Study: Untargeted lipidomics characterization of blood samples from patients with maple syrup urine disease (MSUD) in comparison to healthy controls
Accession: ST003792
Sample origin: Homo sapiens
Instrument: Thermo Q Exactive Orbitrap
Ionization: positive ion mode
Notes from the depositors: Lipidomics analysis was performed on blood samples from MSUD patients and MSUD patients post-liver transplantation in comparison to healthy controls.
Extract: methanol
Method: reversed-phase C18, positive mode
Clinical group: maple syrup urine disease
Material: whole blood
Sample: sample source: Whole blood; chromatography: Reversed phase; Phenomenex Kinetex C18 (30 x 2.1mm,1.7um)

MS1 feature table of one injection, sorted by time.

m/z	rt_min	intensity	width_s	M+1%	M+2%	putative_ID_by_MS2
575.5022	2.45	7.4e5	4	-	-
599.5022	2.45	6.3e5	4	44	-
719.5679	2.45	4.3e5	5	-	-	C39H79N2O7P [M+H]+
859.5304	2.45	4.3e5	6	72	-
457.2706	2.45	3.1e5	8	29	-
520.4352	2.45	2.9e5	8	30	-
800.5775	2.47	1.6e6	9	49	-
784.5110	2.47	1.4e6	4	49	-
902.5731	2.47	9.1e5	5	51	-	PI 38:5, C47H81O13P [M+NH4]+
802.5921	2.47	7.3e5	6	-	-	C44H85NO9P+
687.5422	2.47	5.1e5	4	-	-	SM 33:2;O2, C38H75N2O6P [M+H]+
717.5526	2.47	3.6e5	4	-	-
732.5158	2.47	2.9e5	12	46	-
712.4896	2.47	2.9e5	5	-	-
810.5258	2.50	7.0e6	6	48	-	PS 38:5, C44H76NO10P [M+H]+
752.5201	2.50	4.3e5	4	48	-	PC 34:5, C42H74NO8P [M+H]+
861.5443	2.50	2.8e5	5	-	-
625.5173	2.50	2.8e5	5	-	-
675.5418	2.52	5.2e7	5	42	10	SM 32:1;O2, C37H75N2O6P [M+H]+
786.5248	2.52	8.2e5	6	47	-
728.5202	2.52	5.4e5	5	41	-	PC 32:3, C40H74NO8P [M+H]+
433.3302	2.52	4.2e5	9	29	-
552.1953	2.52	3.9e5	4	52	31
713.4955	2.52	3.5e5	9	-	-
664.4898	2.52	3.0e5	6	-	-
678.5050	2.54	5.5e6	5	40	-	PC 28:0, C36H72NO8P [M+H]+
714.5046	2.54	2.0e6	4	44	-	C39H73NO8P+
798.5258	2.54	6.0e5	5	43	-
738.5043	2.54	5.7e5	6	67	-	C41H73NO8P+
701.5573	2.56	4.9e7	5	44	10	SM 34:2;O2, C39H77N2O6P [M+H]+
690.5054	2.56	4.9e6	8	44	-
801.5501	2.56	3.6e6	6	54	15
842.5765	2.56	2.1e6	4	-	-
575.5019	2.56	9.4e5	5	44	-
854.5721	2.56	6.9e5	4	47	-
825.6458	2.56	4.9e5	5	47	-
673.4786	2.56	4.7e5	4	-	-
836.5413	2.58	2.9e7	5	52	-
904.5883	2.58	7.7e6	4	53	-
704.5202	2.58	2.9e6	4	41	-	PC 30:1, C38H74NO8P [M+H]+
804.5517	2.58	1.5e6	6	54	-
887.5613	2.58	1.4e6	4	-	-
778.5359	2.58	1.3e6	5	47	-
880.5883	2.58	1.2e6	4	52	-	PI 36:2, C45H83O13P [M+NH4]+
829.6756	2.58	7.8e5	6	53	16
594.4846	2.58	7.1e5	5	40	-
740.5194	2.58	5.9e5	6	-	-
766.5344	2.58	5.1e5	6	43	-
679.5640	2.58	4.8e5	4	-	-
651.5325	2.58	4.1e5	6	-	-
858.5229	2.58	3.8e5	5	65	-
863.5611	2.58	3.6e5	5	57	-
812.5412	2.60	7.7e7	5	48	20
689.5573	2.60	4.0e7	5	43	10
730.5359	2.60	2.2e7	4	46	11	C40H77NO8P+
788.5413	2.60	6.4e6	5	47	-	PS 36:2, C42H78NO10P [M+H]+
754.5358	2.60	4.6e6	5	46	-
429.3715	2.60	3.2e6	6	32	-	C29H49O2+
627.5329	2.60	2.8e6	4	46	-
721.5827	2.60	1.8e6	5	49	-
727.5726	2.60	1.4e6	5	41	-	SM 36:3;O2, C41H79N2O6P [M+H]+
716.5204	2.60	1.1e6	5	42	-
834.5231	2.60	8.9e5	5	48	-
603.5325	2.60	4.9e5	5	-	-
803.5964	2.60	3.9e5	6	56	28
930.6030	2.60	2.8e5	5	-	-
838.5557	2.62	2.0e7	5	48	14
447.3457	2.62	3.3e6	6	29	5
719.5676	2.62	2.5e6	5	38	-	C39H79N2O7P [M+H]+
826.5568	2.62	1.5e6	5	50	14
827.6609	2.62	1.2e6	5	52	-
505.3986	2.62	4.4e5	5	33	-
860.5376	2.62	3.2e5	5	-	-
534.4505	2.62	2.8e5	9	-	-
830.5668	2.64	2.1e6	5	52	-
906.5993	2.64	1.5e6	8	52	-
715.5726	2.64	1.1e6	5	-	-
712.4890	2.64	4.9e5	6	-	-
814.6008	2.64	4.1e5	4	55	-
762.5030	2.64	3.5e5	5	-	-
780.5515	2.66	2.7e7	5	49	-
756.5515	2.66	1.6e7	5	47	12	C42H79NO8P+
692.5205	2.66	3.2e6	5	41	10	PC 29:0, C37H74NO8P [M+H]+
577.5172	2.66	7.9e5	5	44	-	C37H69O4+
856.5829	2.66	3.0e5	6	36	-
703.5727	2.68	3.0e8	5	44	-
706.5362	2.68	1.4e7	5	44	-	PC 30:0, C38H76NO8P [M+H]+
744.5515	2.68	5.5e6	5	40	-
862.6223	2.68	3.8e6	4	-	-
445.1187	2.68	3.3e6	4	32	-
725.5546	2.68	2.1e6	5	-	-
788.5189	2.68	1.3e6	4	-	-
768.5518	2.68	8.8e5	5	-	-
1487.1416	2.68	3.4e5	5	-	-
790.5575	2.71	1.7e7	6	-	-
840.5723	2.71	1.1e7	4	49	16
462.1452	2.71	8.2e6	4	41	26
738.5047	2.71	3.9e6	5	44	-	PE 36:5, C41H72NO8P [M+H]+
719.5382	2.71	8.4e5	8	-	-
882.6046	2.71	3.9e5	4	-	-
806.5672	2.73	1.4e8	5	50	22
732.5518	2.73	9.3e7	5	-	-
729.5885	2.73	2.7e7	5	47	-	SM 36:2;O2, C41H81N2O6P [M+H]+
832.5823	2.73	4.5e6	5	49	-	PC 40:7, C48H82NO8P [M+H]+
770.5662	2.73	3.6e6	5	43	-
714.5054	2.73	2.4e6	5	46	-
369.3506	2.73	2.3e6	4	-	-
840.6186	2.73	2.2e6	4	52	-
794.5647	2.73	1.4e6	5	46	-
755.6043	2.73	6.3e5	5	-	-	SM 38:3;O2, C43H83N2O6P [M+H]+
866.6312	2.73	6.1e5	5	-	-
708.5984	2.73	5.6e5	4	-	-
605.5474	2.73	4.2e5	9	58	-
782.5668	2.75	2.0e8	5	49	-
717.5882	2.75	5.3e6	5	-	-	C40H82N2O6P+
816.6192	2.75	3.6e6	4	42	-
804.5461	2.75	7.9e5	5	44	-
1490.1098	2.75	7.0e5	4	-	-
195.6393	2.75	3.8e5	5	-	-
185.0763	2.75	2.9e5	24	-	-
758.5670	2.77	6.9e8	4	46	-	C42H81NO8P+
764.5196	2.77	1.7e7	6	48	-
761.5759	2.77	1.6e7	4	-	-
720.5515	2.77	2.3e6	8	44	13	PC 31:0, C39H78NO8P [M+H]+
690.5051	2.77	1.8e6	5	-	-
700.5694	2.77	6.1e5	4	-	-	HexCer 34:1;O2, C40H77NO8 [M+H]+
740.5203	2.79	4.7e7	5	46	-
746.5668	2.79	5.3e6	6	43	-
790.5345	2.79	5.3e6	4	50	-	C45H77NO8P+
722.5098	2.79	3.5e6	5	-	-
1474.0777	2.79	1.4e6	4	-	-
762.5027	2.79	5.0e5	9	-	-
820.5828	2.79	4.8e5	6	-	-	C47H83NO8P+
599.5007	2.79	3.8e5	8	-	-
784.5814	2.81	1.4e8	6	49	-
766.5361	2.81	4.4e7	4	47	-	C43H77NO8P+
716.5204	2.81	2.6e7	4	42	-
796.5814	2.81	2.4e6	5	52	-	C45H83NO8P+
842.6346	2.81	8.3e5	4	-	-
816.5496	2.81	3.3e5	4	-	-
734.5671	2.83	1.5e8	5	45	12
731.6040	2.83	5.5e7	5	47	-
742.5348	2.83	2.7e7	5	46	-	C39H78NNaO8P+
748.5252	2.83	1.6e7	5	46	-
768.5872	2.83	1.4e7	6	47	-	PC O-36:4, C44H82NO7P [M+H]+
772.5822	2.83	1.0e7	5	49	-
766.5711	2.83	7.3e6	4	48	-
742.5714	2.83	7.2e6	6	46	-
792.5869	2.83	2.8e6	5	52	-
1477.0960	2.83	1.4e6	8	122	-
756.5487	2.83	1.3e6	5	41	-
818.6010	2.83	8.6e5	5	53	-	PC O-40:7, C48H84NO7P [M+H]+
1482.0814	2.83	6.8e5	9	-	-
760.5824	2.85	4.9e8	4	47	13
794.6027	2.85	1.0e7	4	48	-	PC O-38:5, C46H84NO7P [M+H]+
774.5404	2.85	6.1e6	5	50	-
798.5378	2.85	1.4e6	4	48	-
754.5348	2.85	8.0e5	4	-	-
730.5365	2.85	3.7e5	8	-	-
724.5254	2.87	3.2e7	4	47	16
834.5978	2.87	1.6e7	4	56	-
536.1638	2.87	1.4e7	4	50	32
757.6199	2.87	6.6e6	5	-	-	SM 38:2;O2, C43H85N2O6P [M+H]+
184.0729	2.87	5.1e6	24	-	-	C5H15NO4P+
783.6350	2.87	4.5e6	4	53	-	C45H87N2O6P [M+H]+
700.5254	2.87	3.4e6	4	43	-
692.5207	2.87	2.3e6	5	-	-	PE 32:0, C37H74NO8P [M+H]+
798.5963	2.87	1.7e6	6	52	-
734.6214	2.87	1.5e6	6	30	-
818.6363	2.87	1.3e6	5	41	-
185.0569	2.87	7.5e5	15	-	-
1335.8481	2.87	7.2e5	4	-	-
159.0413	2.87	7.1e5	25	-	-
1353.8775	2.87	4.8e5	4	-	-
1452.0933	2.87	3.4e5	4	-	-
786.5984	2.89	3.3e8	5	49	-
810.5981	2.89	8.0e7	5	53	-
718.5365	2.89	7.3e7	5	44	11
750.5411	2.89	3.8e7	5	48	-
836.6126	2.89	1.0e7	6	55	-
792.5512	2.89	4.9e6	7	54	-
748.5831	2.89	3.5e6	5	51	-
745.6210	2.89	1.5e6	5	-	-
577.5181	2.89	1.1e6	4	-	-
824.5561	2.89	7.7e5	4	-	-	C44H84KNO8P+
1470.0785	2.89	6.2e5	5	-	-
196.6471	2.89	6.1e5	7	-	-
868.6521	2.89	4.0e5	6	-	-
768.5517	2.91	5.0e7	5	48	13
744.5517	2.91	3.7e7	4	47	12
774.5984	2.91	1.0e7	5	47	10
809.6506	2.91	6.7e6	5	45	-
538.5180	2.91	5.7e6	4	-	-	Cer 34:1;O2, C34H67NO3 [M+H]+
520.5076	2.91	2.6e6	4	-	-	Cer 34:1;O2, C34H67NO3 [M+H-H2O]+
844.6514	2.91	1.6e6	5	54	-
1486.0789	2.91	9.3e5	6	81	-
782.6029	2.91	3.8e5	5	-	-
812.6130	2.94	7.2e7	5	50	-	PC 38:3, C46H86NO8P [M+H]+
746.6034	2.94	2.8e7	4	48	-
720.5879	2.94	1.5e7	4	43	12	PC O-32:0, C40H82NO7P [M+H]+
744.5874	2.94	8.9e6	5	48	-
794.5664	2.94	7.9e6	6	51	-	C45H81NO8P+
738.5412	2.94	2.4e6	4	-	-
429.3716	2.94	2.1e6	5	-	-
764.5562	2.94	1.6e6	5	-	-
870.6674	2.94	9.9e5	4	-	-
632.5235	2.94	9.5e5	4	-	-
740.5520	2.94	3.9e5	5	-	-
824.6092	2.94	3.4e5	5	-	-
862.6274	2.94	3.2e5	10	-	-
847.6854	2.94	3.2e5	7	-	-
762.5984	2.96	7.9e7	4	47	13
776.5566	2.96	3.8e7	5	49	-	C45H79NO7P+
759.6354	2.96	3.7e7	4	47	12	SM 38:1;O2, C43H87N2O6P [M+H]+
702.5412	2.96	2.3e7	4	43	11
796.6184	2.96	1.2e7	5	49	17
1337.8640	2.96	5.3e6	4	75	-
1311.8482	2.96	2.7e6	4	79	30
1354.8904	2.96	2.4e6	4	-	-
820.6182	2.96	1.9e6	9	58	-	PC O-40:6, C48H86NO7P [M+H]+
732.5524	2.96	1.7e6	5	46	-	C40H79NO8P+
800.6133	2.96	1.5e6	5	45	-	C45H87NO8P+
1328.8740	2.96	1.3e6	4	85	35
820.6518	2.96	1.1e6	4	47	-
583.5108	2.96	9.2e5	7	18	-
1356.8927	2.96	9.1e5	6	-	-
802.5727	2.96	5.5e5	5	53	-
788.6138	2.98	1.7e8	5	48	13	C44H87NO8P+
752.5570	2.98	9.2e7	5	48	16
785.6510	2.98	4.4e7	5	51	-	SM 40:2;O2, C45H89N2O6P [M+H]+
772.6189	2.98	6.1e6	9	50	-	PC O-36:2, C44H86NO7P [M+H]+
838.6285	2.98	4.6e6	7	54	28
610.1828	2.98	2.7e6	4	53	34
822.6337	2.98	2.4e6	7	49	-
1454.0925	2.98	5.2e5	6	-	-
734.6031	2.98	3.5e5	7	-	-
197.1509	2.98	3.0e5	6	-	-
811.6664	3.00	1.5e8	5	52	-	SM 42:3;O2, C47H91N2O6P [M+H]+
778.5720	3.00	3.4e7	5	51	-
537.5342	3.00	1.2e7	4	38	-
814.6292	3.00	1.1e7	4	54	-
728.5570	3.00	8.7e6	5	42	-
846.6672	3.00	2.1e6	5	-	-
608.5232	3.00	1.7e6	5	42	-
833.6482	3.00	7.8e5	6	-	-	C47H91N2O6P [M+Na]+
605.5479	3.00	4.9e5	5	-	-
864.6447	3.00	4.5e5	5	57	-
826.5691	3.00	4.3e5	4	-	-
800.5540	3.00	3.9e5	12	-	-
853.6769	3.00	3.0e5	5	80	-
746.5679	3.02	3.2e7	5	46	11
773.6515	3.02	1.1e7	4	-	-	SM 39:1;O2, C44H89N2O6P [M+H]+
796.5827	3.02	6.1e6	4	55	14
634.5389	3.02	5.8e6	5	44	10
837.6816	3.02	5.0e6	7	47	-
831.6923	3.02	3.6e6	4	56	-
772.5830	3.02	2.9e6	4	41	-
532.4382	3.02	2.3e6	5	37	-
766.5732	3.02	1.6e6	5	52	-
804.5879	3.02	1.4e6	6	61	-	C47H83NO7P+
1134.7848	3.02	1.3e6	5	76	-
515.4118	3.02	9.8e5	5	-	-
848.6482	3.02	9.1e5	5	47	-
550.2163	3.02	5.2e5	4	-	-
523.4709	3.02	4.4e5	4	-	-
777.6120	3.02	3.9e5	7	-	-
799.6670	3.04	2.2e7	5	-	-
748.6196	3.04	1.5e7	5	47	13	PC O-34:0, C42H86NO7P [M+H]+
680.4784	3.04	4.6e6	4	-	-
824.6489	3.04	2.4e6	6	35	-	PC O-40:4, C48H90NO7P [M+H]+
829.6773	3.04	2.4e6	5	54	-
972.7321	3.04	2.0e6	5	-	-
825.6824	3.04	1.9e6	4	-	-
802.6296	3.04	9.3e5	5	-	-
803.6624	3.04	9.0e5	5	-	-
866.6611	3.04	8.9e5	5	-	-
1361.8594	3.04	5.3e5	6	-	-
874.6642	3.04	4.4e5	6	54	-
550.6269	3.04	4.1e5	4	49	-
830.6056	3.04	2.7e5	5	65	-
780.5880	3.06	2.6e7	5	51	18
610.5390	3.06	8.5e6	4	42	10
1339.8799	3.06	6.8e6	5	74	37
774.6337	3.06	4.5e6	6	46	-
1358.9109	3.06	1.2e6	5	-	-
660.5541	3.06	6.1e5	5	45	-	C39H75NNaO5+
264.2679	3.06	5.7e5	5	-	-
1365.8957	3.06	4.3e5	7	-	-
813.6820	3.08	3.4e8	5	53	-	SM 42:2;O2, C47H93N2O6P [M+H]+
787.6669	3.08	1.1e8	5	50	13
730.5726	3.08	1.2e7	5	46	12
636.5546	3.08	7.5e6	4	47	10
816.6458	3.08	3.2e6	4	46	-
835.6641	3.08	2.7e6	6	54	-	C47H93N2NaO6P+
871.7354	3.08	1.5e6	5	54	-
850.6664	3.08	1.5e6	5	46	-	PC O-42:5, C50H92NO7P [M+H]+
575.5022	3.08	9.6e5	5	-	-
684.2008	3.08	9.1e5	5	52	47
851.6372	3.08	7.3e5	5	72	-
809.6495	3.08	6.8e5	6	-	-
839.6977	3.10	1.8e7	5	53	-
565.5656	3.10	6.1e6	4	43	-
1136.8003	3.10	2.5e6	5	68	27
806.6036	3.10	2.3e6	5	53	-
876.6812	3.10	2.0e6	5	54	-
756.5840	3.10	1.8e6	10	40	-
623.6188	3.10	6.9e5	4	-	-
843.6629	3.10	4.9e5	8	-	-
801.6830	3.12	4.3e7	4	50	14
827.6983	3.12	7.0e6	4	-	-
586.5395	3.12	2.7e6	4	-	-	DG 32:0, C35H68O5 [M+NH4]+
624.2349	3.12	2.1e6	5	58	38
852.6817	3.12	1.2e6	8	54	-
832.6190	3.12	8.4e5	5	-	-
868.6767	3.12	5.5e5	6	-	-	PC 42:3, C50H94NO8P [M+H]+
639.5740	3.14	4.5e6	4	-	-
831.6930	3.14	4.4e6	4	56	-	C47H96N2O7P+
577.5180	3.14	4.2e6	6	-	-
620.5966	3.14	3.1e6	4	-	-	Cer 40:2;O2, C40H77NO3 [M+H]+
808.6195	3.14	2.3e6	5	57	-
776.6513	3.14	2.2e6	5	49	-	PC O-36:0, C44H90NO7P [M+H]+
974.7480	3.14	1.6e6	5	-	-
339.2887	3.14	1.6e6	5	-	-
1367.9116	3.14	1.5e6	8	-	-
313.2730	3.14	1.3e6	4	18	-
662.5708	3.14	9.1e5	5	-	-
1384.9390	3.14	8.8e5	5	-	-
902.6991	3.14	6.5e5	5	51	-
646.6119	3.16	1.3e7	4	47	-	Cer 42:3;O2, C42H79NO3 [M+H]+
878.6974	3.16	2.8e6	6	64	-
628.6013	3.16	2.8e6	4	-	-	Cer 42:3;O2, C42H79NO3 [M+H-H2O]+
758.6038	3.16	1.3e6	5	50	19
818.6629	3.16	5.5e5	4	65	-
758.2216	3.16	5.0e5	4	73	-
815.6981	3.18	4.3e8	5	52	15
841.7134	3.18	2.2e7	5	54	-	C49H98N2O6P+
837.6800	3.18	4.2e6	5	49	-
873.7512	3.18	2.5e6	5	57	-
854.6966	3.18	2.1e6	5	58	-	PC O-42:3, C50H96NO7P [M+H]+
853.6527	3.18	1.5e6	5	-	-
870.6923	3.18	1.5e6	5	46	-
834.6351	3.18	1.3e6	5	-	-
784.6173	3.18	1.1e6	9	60	-
844.6760	3.18	1.1e6	5	-	-	PC 40:1, C48H94NO8P [M+H]+
904.7126	3.18	6.9e5	6	50	-
203.9220	3.18	6.0e5	8	-	-
773.6506	3.18	3.7e5	5	-	-
863.6990	3.18	3.0e5	5	-	-
698.2535	3.21	5.0e6	5	67	49
698.6068	3.21	3.8e6	6	46	12
896.7099	3.21	5.1e5	4	-	-	PC 44:3, C52H98NO8P [M+H]+
836.6476	3.21	3.6e5	8	-	-
737.6185	3.21	3.6e5	8	41	-
622.6125	3.23	1.5e7	4	43	18
829.7142	3.23	1.5e7	5	49	12
640.5866	3.23	3.3e6	4	47	-	DG 36:1, C39H74O5 [M+NH4]+
739.6334	3.23	1.3e6	5	51	-
880.7113	3.23	9.1e5	9	-	-
904.7577	3.23	8.8e5	9	58	-
696.5912	3.23	7.3e5	6	49	-
605.5489	3.23	5.9e5	8	-	-
878.7418	3.23	4.2e5	5	66	-
648.6278	3.25	6.2e7	4	47	-
630.6175	3.25	1.5e7	4	-	-
674.6434	3.25	4.3e6	4	49	-	Cer 44:3;O2, C44H83NO3 [M+H]+
856.7127	3.25	2.8e6	5	52	-
264.2681	3.25	8.7e5	4	-	-
656.6325	3.25	8.6e5	4	-	-	Cer 44:3;O2, C44H83NO3 [M+H-H2O]+
786.6356	3.25	8.5e5	5	-	-
906.7278	3.25	6.5e5	5	51	19
832.6986	3.25	4.5e5	5	-	-
902.7415	3.25	4.4e5	5	55	-
157.1698	3.25	2.8e5	33	-	-
843.7297	3.27	3.7e7	5	55	16	SM 44:1;O2, C49H99N2O6P [M+H]+
772.2725	3.27	6.5e6	5	75	58
656.5814	3.27	4.7e6	4	43	-	TG 36:0, C39H74O6 [M+NH4]+
636.6283	3.27	4.2e6	4	41	-	Cer 41:1;O2, C41H81NO3 [M+H]+
666.6384	3.27	3.2e6	5	49	-
872.7081	3.27	2.3e6	5	53	-	C50H98NO8P [M+H]+
668.6530	3.27	1.4e6	8	-	-
906.7728	3.27	1.3e6	6	62	24
865.7116	3.27	9.9e5	6	-	-
898.7243	3.27	8.4e5	8	56	-	PC 44:2, C52H100NO8P [M+H]+
882.7265	3.27	4.8e5	5	54	-
880.7571	3.27	3.5e5	5	-	-
932.7880	3.29	3.9e5	5	61	-
650.6437	3.31	4.8e7	5	47	14	Cer 42:1;O2, C42H83NO3 [M+H]+
633.6368	3.31	5.8e6	5	-	-
676.6593	3.31	4.3e6	5	49	-
672.6256	3.31	2.0e6	5	51	-
708.6963	3.31	1.5e6	5	-	-
737.7481	3.31	1.3e6	5	-	-
658.6486	3.31	8.5e5	5	50	-
751.7637	3.31	7.8e5	5	-	-
384.3338	3.31	5.7e5	8	-	-
834.7173	3.31	3.1e5	9	45	-
369.3514	3.33	3.4e6	6	30	-
874.7242	3.33	2.8e6	4	54	17
367.3357	3.33	2.1e6	5	31	-
858.7276	3.33	1.3e6	5	52	46	PC O-42:1, C50H100NO7P [M+H]+
